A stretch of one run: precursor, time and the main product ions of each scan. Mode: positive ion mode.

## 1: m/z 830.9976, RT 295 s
strong (>30%): 827.982 828.491 830.998
medium (5-30%): 390.729 403.235 406.744 445.751 512.805 514.299 555.852 774.954 810.492 810.982 811.020 820.481 820.985 827.487 828.189 828.993 829.492
weak (<5%): 233.083 330.111 571.450 589.031 619.202 772.438 821.984 822.499

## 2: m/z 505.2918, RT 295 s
strong (>30%): 133.086 144.077 177.111
medium (5-30%): 102.068 124.081 138.093 155.101 156.090 166.089 175.097 176.107 178.117 187.117 188.103 221.136 242.149 255.156 265.162 268.166 281.178 287.176 311.196 323.706 326.215 366.732 375.194 379.234 463.245

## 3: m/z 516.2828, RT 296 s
strong (>30%): 516.283
medium (5-30%): 133.085 144.077 177.112
weak (<5%): 159.093 166.091 175.098 178.118 188.101 196.085 199.094 218.097 221.137 240.109 265.164 277.092 331.183 379.222 435.218 507.272 513.275 513.776 514.279 514.782

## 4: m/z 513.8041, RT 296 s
strong (>30%): 133.086 144.077 166.089 177.112
medium (5-30%): 122.065 124.079 155.100 175.098 178.117 188.102 218.098 221.138 233.069 240.113 261.129 331.173 365.149 391.192 437.238 479.248 481.263 491.255

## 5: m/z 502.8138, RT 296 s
strong (>30%): 133.085 144.076 177.112
medium (5-30%): 102.069 112.076 124.080 131.068 134.088 150.090 155.100 164.106 199.096 221.140 242.150 255.161 261.162 268.167 298.188 310.692 311.187 323.701 326.214 327.202 336.708 337.211 349.181 364.226 366.227

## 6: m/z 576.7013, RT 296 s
strong (>30%): 112.074 124.074 138.090 164.107 169.100 176.105 190.120 242.151 255.162 261.157 268.169 287.173 297.687 310.695 311.192 318.866 323.703 336.705 355.891 364.232 366.226 379.237 379.734 392.246 392.913 400.259 401.252 438.272

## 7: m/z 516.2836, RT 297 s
strong (>30%): 516.283
medium (5-30%): 133.085 513.776
weak (<5%): 129.032 144.077 145.020 166.093 177.112 188.102 190.048 196.085 218.098 221.138 303.163 305.154 331.173 340.188 367.213 393.211 479.245 513.277 514.278

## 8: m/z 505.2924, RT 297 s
strong (>30%): 133.086 144.077 177.112
medium (5-30%): 102.068 150.090 155.098 156.090 166.090 170.106 176.106 178.116 188.101 199.090 221.138 255.159 268.167 310.195 310.695 311.199 324.199 326.213 327.202 337.206 356.221 364.901 376.203 379.233 392.910

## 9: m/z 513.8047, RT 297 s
strong (>30%): 133.085 144.076 177.111 188.104
medium (5-30%): 120.080 131.071 136.074 155.098 166.090 174.072 210.116 218.099 221.136 240.109 262.124 263.130 277.098 335.198 338.862 349.184 375.191 376.873 391.200 393.196 469.252 491.273 491.765 507.294

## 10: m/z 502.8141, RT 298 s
strong (>30%): 133.085 177.111 310.692 323.702
medium (5-30%): 131.075 134.088 138.090 144.077 146.091 164.105 166.089 169.098 175.095 221.138 223.143 242.157 255.159 261.159 268.165 298.184 308.199 318.870 326.216 331.172 354.896 356.225 366.733 501.264

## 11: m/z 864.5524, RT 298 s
strong (>30%): 297.688 310.691 311.698 366.227 366.728 421.760 422.263 434.771 447.774 490.303 503.312 504.319 515.332 516.318 546.337 557.359 557.856 571.849 600.387 813.012 855.038 855.548 856.048
medium (5-30%): 324.197 379.736 392.248 519.816 614.387

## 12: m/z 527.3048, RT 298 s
strong (>30%): 133.086 144.076 166.090 177.111
medium (5-30%): 102.068 120.078 122.063 124.080 134.089 146.095 155.100 175.095 175.121 178.116 179.124 199.091 210.113 221.138 229.161 259.172 261.135 287.144 305.160 331.173 375.199 419.215 480.262 525.280

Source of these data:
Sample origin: Homo sapiens
Instrument: maXis
Study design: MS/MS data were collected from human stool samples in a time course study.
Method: maXis instrument, MS/MS
Material: stool
Data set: Human Stool Study from Human Stool
Tags: Human, Time Course, Stool
